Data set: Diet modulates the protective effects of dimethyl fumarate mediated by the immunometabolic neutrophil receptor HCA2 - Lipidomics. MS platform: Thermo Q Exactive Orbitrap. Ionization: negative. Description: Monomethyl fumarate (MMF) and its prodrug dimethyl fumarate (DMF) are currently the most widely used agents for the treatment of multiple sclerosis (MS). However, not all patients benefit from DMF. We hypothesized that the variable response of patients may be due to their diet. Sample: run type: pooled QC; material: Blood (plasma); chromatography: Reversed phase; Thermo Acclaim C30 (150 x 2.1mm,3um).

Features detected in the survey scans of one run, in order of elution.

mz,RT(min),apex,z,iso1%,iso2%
1304.489,10.32,5.1e4,1,117,-
1662.169,10.39,3.4e5,1,108,-
1000.523,10.39,1.4e5,1,40,-
1800.145,10.39,1.4e5,-,-,-
869.611,10.39,4.5e4,-,-,-
820.579,10.45,3.4e5,-,-,-
892.607,10.45,3.3e5,1,55,-
955.555,10.45,3.0e5,1,44,-
895.582,10.45,1.3e5,-,-,-
922.620,10.45,1.1e5,-,-,-
1612.151,10.51,3.5e5,1,93,-
1680.141,10.51,2.1e5,1,111,-
844.595,10.51,1.9e5,-,-,-
1748.130,10.51,1.8e5,1,78,-
543.442,10.51,1.6e5,-,-,-
1816.116,10.51,1.1e5,1,111,90
815.601,10.56,2.5e5,-,-,-
1774.143,10.56,2.4e5,1,114,62
728.560,10.56,2.1e5,-,-,-
1144.515,10.56,2.0e5,-,-,-
836.583,10.56,1.7e5,-,-,-
1842.129,10.56,1.6e5,1,93,-
1706.156,10.62,3.7e5,1,105,72
698.513,10.62,3.3e5,-,-,-
1606.122,10.62,3.1e5,1,117,-
1588.150,10.62,2.5e5,1,71,-
1675.115,10.62,2.1e5,-,-,-
1652.109,10.62,2.1e5,-,-,-
1154.468,10.62,1.8e5,-,-,-
1904.083,10.62,1.7e5,-,-,-
1656.141,10.62,1.6e5,-,-,-
2534.717,10.62,1.4e5,-,-,-
930.522,10.62,1.1e5,-,-,-
1603.168,10.62,1.0e5,-,-,-
866.590,10.67,2.8e5,-,-,-
2596.669,10.67,2.4e5,1,83,61
1555.127,10.67,2.0e5,-,-,-
1622.111,10.67,1.9e5,-,-,-
724.529,10.67,1.8e5,-,-,-
1103.574,10.67,1.8e5,-,-,-
1646.155,10.67,1.5e5,1,104,-
2397.731,10.67,1.2e5,1,177,-
2664.654,10.67,1.1e5,-,-,-
957.541,10.67,8.2e4,-,-,-
2349.736,10.74,3.4e5,1,151,-
1836.102,10.74,3.4e5,1,109,58
2486.707,10.74,3.3e5,1,61,-
2417.720,10.74,3.0e5,1,146,-
1847.056,10.74,3.0e5,-,-,-
1649.127,10.74,2.1e5,-,-,-
1914.042,10.74,2.1e5,-,-,-
1581.143,10.74,2.1e5,1,76,-
1032.507,10.74,1.9e5,-,-,-
812.542,10.74,1.8e5,-,-,-
1164.424,10.74,1.8e5,-,-,-
954.567,10.74,1.5e5,-,-,-
1718.118,10.74,1.4e5,-,-,-
934.533,10.74,1.4e5,-,-,-
1793.091,10.74,9.9e4,-,-,-
1222.456,10.74,9.9e4,-,-,-
2623.679,10.74,8.3e4,-,-,-
1794.134,10.79,2.6e5,1,109,-
1736.094,10.79,1.9e5,-,-,-
2554.686,10.79,1.8e5,1,115,-
1863.132,10.79,1.6e5,-,-,-
1931.120,10.79,9.9e4,-,-,-
2732.627,10.79,9.5e4,-,-,-
808.550,10.85,3.3e5,1,55,-
2399.745,10.85,2.9e5,1,104,100
2510.712,10.85,2.7e5,-,-,-
2467.735,10.85,2.6e5,1,138,-
2373.730,10.85,2.3e5,1,192,-
2491.735,10.91,3.8e5,1,163,-
801.610,10.91,3.1e5,1,49,-
2517.748,10.91,2.9e5,1,141,-
868.535,10.91,2.8e5,-,-,-
1610.136,10.91,2.8e5,-,-,-
2559.727,10.91,2.7e5,1,133,-
1760.091,10.91,2.2e5,1,92,92
1829.082,10.91,1.7e5,-,-,-
1855.103,10.91,1.7e5,-,-,-
2639.678,10.91,9.9e4,-,-,-
2666.673,10.91,8.6e4,-,-,-
1898.075,10.91,6.8e4,-,-,-
2449.763,10.97,2.9e5,1,206,-
1690.199,10.97,2.7e5,1,108,-
2627.712,10.97,2.2e5,1,84,-
1153.586,10.97,2.1e5,1,69,-
2621.700,10.97,1.9e5,1,72,71
2756.664,10.97,1.8e5,-,-,-
1681.172,10.97,1.8e5,-,-,-
2585.733,10.97,1.8e5,1,155,102
1657.163,10.97,1.8e5,-,-,-
984.552,10.97,1.5e5,-,-,-
1082.527,10.97,1.5e5,1,95,-
1146.452,10.97,1.3e5,-,-,-
999.523,10.97,1.1e5,-,-,-
2653.715,10.97,1.1e5,1,94,-
864.611,11.01,3.5e5,-,-,-
1936.132,11.01,3.3e5,1,120,-
2677.711,11.01,2.8e5,1,159,-
1946.086,11.01,2.7e5,1,95,64
2747.707,11.01,2.4e5,1,56,-
1004.582,11.01,2.3e5,-,-,-
1723.146,11.01,2.3e5,1,56,64
2687.677,11.01,1.8e5,-,-,-
2689.688,11.01,1.7e5,1,80,56
2695.697,11.01,1.5e5,1,93,-
2014.068,11.01,1.5e5,1,126,-
2745.689,11.01,1.4e5,-,-,-
939.569,11.01,1.3e5,-,-,-
1150.510,11.01,1.3e5,-,-,-
1072.569,11.01,1.1e5,-,-,-
1007.555,11.01,1.1e5,-,-,-
315.041,11.01,6.5e4,-,-,-
912.552,11.05,2.8e5,-,-,-
1194.527,11.05,2.3e5,-,-,-
914.594,11.05,1.8e5,-,-,-
2508.741,11.05,1.3e5,-,-,-
980.537,11.05,1.2e5,-,-,-
1052.535,11.05,9.5e4,-,-,-
1282.424,11.05,8.5e4,-,-,-
1834.133,11.12,2.1e5,-,-,-
1854.101,11.12,1.7e5,-,-,-
840.610,11.12,1.1e5,-,-,-
1742.142,11.17,3.6e5,-,-,-
2562.736,11.17,3.1e5,1,122,77
1844.140,11.17,2.6e5,1,120,75
2698.701,11.17,1.5e5,-,-,-
1786.114,11.17,1.5e5,1,133,104
1809.125,11.17,1.3e5,-,-,-
2547.689,11.22,3.4e5,1,126,106
1129.591,11.22,2.7e5,1,72,-
2459.739,11.22,2.7e5,-,-,-
2376.753,11.22,2.5e5,1,57,-
859.619,11.22,2.4e5,-,-,-
960.549,11.22,2.4e5,1,31,-
797.599,11.22,2.4e5,-,-,-
1701.159,11.22,2.3e5,1,99,51
2497.776,11.22,2.1e5,-,-,-
2630.716,11.22,1.8e5,1,116,-
2393.743,11.22,1.5e5,1,90,-
981.585,11.22,1.2e5,-,-,-
699.496,11.22,1.2e5,-,-,-
1814.127,11.22,1.1e5,-,-,-
2532.724,11.22,9.3e4,-,-,-
1630.197,11.26,3.5e5,1,75,-
742.538,11.26,3.3e5,-,-,-
829.964,11.26,2.8e5,2,119,-
266.980,11.26,2.5e5,-,-,-
1633.175,11.26,2.1e5,-,-,-
838.555,11.26,1.8e5,-,-,-
267.092,11.26,1.8e5,-,-,-
1078.767,11.26,1.7e5,-,-,-
1017.522,11.26,1.4e5,-,-,-
2461.732,11.26,1.4e5,-,-,-
1635.181,11.26,1.3e5,-,-,-
2487.744,11.26,1.3e5,1,83,-
274.534,11.26,1.3e5,-,-,-
2483.748,11.26,1.2e5,1,106,-
914.550,11.26,1.2e5,-,-,-
2444.745,11.26,1.2e5,-,-,-
2418.756,11.26,1.2e5,1,145,-
1728.179,11.26,9.2e4,-,-,-
274.645,11.26,8.9e4,-,-,-
1984.165,11.26,8.3e4,-,-,-
2615.683,11.31,2.5e5,1,152,-
1058.521,11.31,2.1e5,-,-,-
2683.663,11.31,1.8e5,1,155,-
1122.456,11.31,1.5e5,-,-,-
1175.293,11.36,3.5e5,-,-,-
1173.288,11.36,3.0e5,1,93,-
758.537,11.36,2.9e5,1,57,-
1898.086,11.36,2.5e5,1,126,89
2673.704,11.36,2.4e5,1,166,-
1769.150,11.36,1.5e5,1,65,50
1766.180,11.36,1.4e5,1,80,-
974.529,11.36,1.2e5,1,84,-
2741.677,11.36,1.2e5,1,146,-
1835.164,11.36,1.1e5,-,-,-
1746.142,11.36,1.1e5,-,-,-
1677.147,11.36,9.3e4,-,-,-
2556.737,11.36,8.7e4,-,-,-
888.550,11.41,2.7e5,-,-,-
862.597,11.41,2.5e5,-,-,-
980.586,11.41,1.9e5,-,-,-
915.571,11.41,1.6e5,-,-,-
890.553,11.41,1.4e5,-,-,-
1197.580,11.41,1.4e5,-,-,-
1689.106,11.41,1.2e5,-,-,-
1912.108,11.41,1.0e5,-,-,-
2752.644,11.41,1.0e5,1,131,-
1837.131,11.41,1.0e5,1,121,-
798.609,11.41,9.0e4,-,-,-
1981.099,11.41,6.2e4,-,-,-
1956.121,11.46,2.5e5,1,106,72
640.270,11.46,1.7e5,-,-,-
902.516,11.46,1.7e5,1,51,-
1966.077,11.46,1.5e5,1,108,88
1649.161,11.46,1.3e5,1,82,-
1126.510,11.46,1.2e5,-,-,-
658.394,11.46,1.2e5,-,-,-
843.596,11.46,1.1e5,-,-,-
970.504,11.46,1.0e5,-,-,-
1811.122,11.46,9.8e4,-,-,-
2034.060,11.46,9.4e4,1,117,79
902.555,11.46,9.3e4,-,-,-
1085.517,11.46,6.7e4,-,-,-
1248.474,11.50,2.4e5,1,55,25
931.553,11.50,2.3e5,1,46,-
956.541,11.50,2.0e5,1,54,48
1048.571,11.50,1.8e5,1,60,-
1024.527,11.50,1.7e5,1,54,-
2024.108,11.50,1.6e5,1,90,61
1092.513,11.50,1.3e5,-,-,-
1594.145,11.50,1.2e5,1,92,43
1116.561,11.50,1.1e5,-,-,-
1194.501,11.50,9.7e4,1,54,-
2092.098,11.50,8.8e4,-,-,-
1160.504,11.50,8.5e4,-,-,-
1029.542,11.50,7.2e4,-,-,-
1010.596,11.50,6.9e4,-,-,-
999.539,11.50,6.7e4,-,-,-
873.567,11.50,6.7e4,-,-,-
1662.131,11.50,5.7e4,1,162,-
1879.106,11.50,5.5e4,-,-,-
2171.033,11.50,4.5e4,-,-,-
876.539,11.54,3.4e5,1,51,14
1238.517,11.54,3.3e5,-,-,-
1180.486,11.54,3.0e5,1,62,35
854.648,11.54,1.6e5,-,-,-
1190.439,11.54,1.4e5,-,-,-
1316.460,11.54,1.3e5,1,67,-
1051.546,11.54,1.3e5,-,-,-
1012.516,11.54,1.0e5,1,55,-
1258.427,11.54,1.0e5,1,87,-
983.557,11.54,9.8e4,1,67,-
1184.549,11.54,9.2e4,-,-,-
1119.534,11.54,8.6e4,1,62,-
1262.490,11.54,7.3e4,-,-,-
1272.438,11.54,7.1e4,-,-,-
1394.402,11.54,6.9e4,-,-,-
1453.439,11.54,5.0e4,-,-,-
892.609,11.57,2.4e5,1,55,-
944.527,11.57,1.4e5,1,59,-
1326.417,11.57,7.6e4,1,65,-
1330.479,11.57,6.7e4,-,-,-
815.634,11.57,5.1e4,-,-,-
1385.451,11.57,5.0e4,-,-,-
1520.426,11.57,2.9e4,-,-,-
1498.903,11.61,3.5e5,1,87,45
1093.518,11.61,6.1e4,-,-,-
1170.464,11.61,3.9e4,-,-,-
1398.469,11.61,3.9e4,-,-,-
1566.886,11.61,3.9e4,-,-,-
1388.514,11.61,3.6e4,-,-,-
1306.506,11.64,2.1e5,1,67,26
1239.521,11.64,1.8e5,-,-,-
762.568,11.64,1.6e5,1,48,-
1374.493,11.64,1.4e5,1,50,-
990.573,11.64,1.3e5,1,55,-
789.616,11.64,9.6e4,1,61,-
1442.483,11.64,8.5e4,1,63,-
1058.560,11.64,8.4e4,-,-,-
1252.536,11.64,7.3e4,-,-,-
1320.526,11.64,6.1e4,-,-,-
1185.550,11.64,6.1e4,-,-,-
1161.509,11.64,6.0e4,-,-,-
1008.541,11.64,5.9e4,-,-,-
1510.474,11.64,5.9e4,1,73,-
1255.505,11.64,5.4e4,1,50,-
1296.480,11.64,5.1e4,-,-,-
1076.528,11.64,4.4e4,-,-,-
839.566,11.64,3.7e4,-,-,-
1364.470,11.64,2.9e4,-,-,-
908.598,11.67,8.5e4,1,55,-
656.888,11.67,3.5e4,-,-,-
792.580,11.69,1.3e5,1,50,-
1528.136,11.69,4.7e4,1,93,-
1508.848,11.69,3.9e4,-,-,-
936.596,11.69,3.5e4,-,-,-
702.547,11.69,3.3e4,-,-,-
1440.861,11.72,3.0e5,1,84,40
878.517,11.72,2.2e5,1,51,-
946.504,11.72,1.7e5,1,53,-
879.663,11.72,1.2e5,-,-,-
1014.491,11.72,9.2e4,1,67,-
888.472,11.72,7.8e4,-,-,-
1082.478,11.72,6.5e4,-,-,-
956.462,11.72,5.8e4,-,-,-
1150.467,11.72,4.5e4,-,-,-
976.590,11.72,4.3e4,-,-,-
750.547,11.76,2.2e5,1,46,-
814.599,11.76,1.3e5,1,41,-
780.594,11.76,6.0e4,1,51,-
760.551,11.76,4.8e4,-,-,-
906.626,11.78,3.3e5,1,62,-
1220.548,11.78,2.7e5,1,56,19
1094.526,11.78,2.7e5,1,57,36
1026.539,11.78,2.6e5,1,73,-
1666.204,11.78,1.7e5,1,101,-
1734.191,11.78,1.6e5,1,112,-
1230.501,11.78,1.4e5,1,63,35
1288.535,11.78,1.4e5,1,76,30
1802.177,11.78,1.3e5,1,93,-
1852.194,11.78,1.2e5,1,110,59
870.581,11.78,1.2e5,1,62,-
1870.166,11.78,1.1e5,1,95,-
962.612,11.78,1.0e5,1,51,-
1298.488,11.78,9.7e4,1,70,-
1074.541,11.78,8.5e4,1,53,-
913.584,11.78,8.5e4,-,-,-
1938.152,11.78,8.3e4,1,84,-
1033.574,11.78,7.2e4,-,-,-
1098.588,11.78,6.6e4,1,64,-
965.587,11.78,6.6e4,-,-,-
1166.579,11.78,6.2e4,1,60,-
1101.560,11.78,6.1e4,-,-,-
2006.141,11.78,5.9e4,1,100,-
1424.506,11.78,5.8e4,-,-,-
2050.136,11.78,5.4e4,1,82,-
1176.532,11.78,5.4e4,-,-,-
934.619,11.78,5.0e4,-,-,-
880.682,11.78,4.8e4,-,-,-
2118.107,11.78,4.7e4,-,-,-
1434.461,11.78,4.4e4,-,-,-
1302.546,11.78,4.2e4,-,-,-
2075.119,11.78,4.0e4,-,-,-
1162.515,11.83,2.1e5,1,64,33
788.583,11.83,2.1e5,1,44,-
758.572,11.83,1.8e5,1,55,-
894.624,11.83,1.8e5,1,62,-
1716.221,11.83,1.6e5,1,106,65
1642.202,11.83,1.6e5,1,96,59
1710.189,11.83,1.5e5,1,89,50
1472.884,11.83,1.4e5,1,72,-
1040.555,11.83,1.2e5,1,49,-
897.600,11.83,1.1e5,-,-,-
1784.205,11.83,1.1e5,1,124,73
938.568,11.83,9.9e4,1,51,77
1006.554,11.83,9.4e4,1,53,75
1846.165,11.83,9.3e4,1,91,52
1914.153,11.83,8.0e4,1,74,65
1906.130,11.83,7.2e4,-,-,-
1366.474,11.83,7.1e4,1,52,-
1920.181,11.83,6.8e4,1,126,78
1974.119,11.83,6.4e4,1,101,-
1142.522,11.83,5.7e4,-,-,-
1108.542,11.83,5.7e4,1,55,-
1240.456,11.83,5.5e4,-,-,-
1989.175,11.83,5.2e4,-,-,-
2067.112,11.83,4.5e4,-,-,-
1863.144,11.83,4.3e4,-,-,-
2179.073,11.83,4.2e4,-,-,-
1932.137,11.83,4.2e4,-,-,-
788.547,11.83,4.0e4,-,-,-
2136.089,11.83,3.5e4,-,-,-
1692.218,11.87,3.8e5,1,105,56
864.614,11.87,3.8e5,1,53,-
1668.216,11.87,3.3e5,1,100,51
1002.540,11.87,3.2e5,1,63,22
1070.528,11.87,3.1e5,1,68,29
1760.205,11.87,3.0e5,1,99,68
1828.191,11.87,2.8e5,1,86,59
1804.190,11.87,2.3e5,1,88,51
1896.179,11.87,1.7e5,1,104,66
886.582,11.87,1.7e5,1,53,-
438.099,11.87,1.6e5,1,25,-
1964.165,11.87,1.4e5,1,93,57
871.628,11.87,1.4e5,-,-,-
1940.164,11.87,1.3e5,1,78,52
1778.176,11.87,1.1e5,1,85,62
954.570,11.87,1.0e5,1,57,-
873.603,11.87,1.0e5,1,47,-
2032.153,11.87,9.3e4,1,102,57
640.272,11.87,9.1e4,-,-,-
1006.601,11.87,8.4e4,-,-,-
1216.459,11.87,7.9e4,1,60,-
1030.601,11.87,7.7e4,-,-,-
1022.556,11.87,7.5e4,1,53,-
2100.143,11.87,7.1e4,1,91,-
1078.560,11.87,6.6e4,-,-,-
2042.111,11.87,6.4e4,1,82,-
1352.431,11.87,6.1e4,-,-,-
1054.558,11.87,5.6e4,-,-,-
1950.114,11.87,5.6e4,-,-,-
1284.445,11.87,5.6e4,1,78,-
1982.144,11.87,5.2e4,1,100,-
1214.536,11.87,4.6e4,-,-,-
986.569,11.87,4.6e4,-,-,-
2018.096,11.87,4.3e4,1,120,-
1998.119,11.87,4.2e4,1,131,-
2168.114,11.87,4.1e4,-,-,-
932.604,11.87,4.0e4,-,-,-
1291.581,11.87,3.9e4,-,-,-
1234.563,11.87,3.9e4,-,-,-
2056.153,11.87,3.8e4,-,-,-
687.431,11.87,3.3e4,-,-,-
1138.516,11.92,2.6e5,1,69,27
842.535,11.92,2.3e5,1,49,-
